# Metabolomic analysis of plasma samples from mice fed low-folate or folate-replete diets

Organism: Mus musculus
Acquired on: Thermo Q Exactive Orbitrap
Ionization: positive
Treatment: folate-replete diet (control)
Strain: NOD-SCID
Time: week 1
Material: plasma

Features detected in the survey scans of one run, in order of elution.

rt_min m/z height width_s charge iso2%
6.06 87.175 3.8e5 32 - -
6.06 118.079 3.7e5 18 - -
6.06 840.398 2.5e5 14 - -
6.06 290.269 1.9e5 50 - -
6.06 158.081 1.6e5 9 - -
6.06 272.150 1.2e5 12 - -
6.08 874.118 7.6e5 16 - -
6.08 168.090 6.1e5 16 - -
6.08 548.809 2.9e5 10 - -
6.08 836.744 2.7e5 17 - -
6.08 177.088 2.6e5 16 - -
6.08 87.063 2.5e5 46 - -
6.08 389.264 2.2e5 28 - -
6.08 90.064 2.0e5 34 - -
6.08 136.064 2.0e5 9 - -
6.10 132.107 4.1e5 15 - -
6.10 748.272 3.2e5 20 - -
6.10 172.152 2.1e5 12 - -
6.10 184.108 2.0e5 21 - -
6.10 199.185 1.9e5 9 - -
6.10 137.027 1.6e5 15 - -
6.10 74.087 1.5e5 13 - -
6.10 127.073 1.3e5 13 - -
6.10 143.082 1.1e5 12 - -
6.11 168.077 8.6e5 17 - -
6.11 118.052 7.3e5 18 - -
6.11 84.620 3.0e5 15 - -
6.11 193.155 2.2e5 9 - -
6.11 271.140 1.7e5 19 - -
6.11 84.731 9.4e4 7 - -
6.13 118.120 1.1e6 5 - -
6.13 84.508 6.9e5 39 - -
6.13 91.107 4.2e5 14 - -
6.13 118.074 2.8e5 18 - -
6.13 321.202 2.5e5 11 - -
6.13 144.066 1.9e5 26 - -
6.13 856.579 1.7e5 11 - -
6.13 126.091 1.5e5 16 - -
6.15 103.955 3.9e5 26 - -
6.15 118.072 3.1e5 11 - -
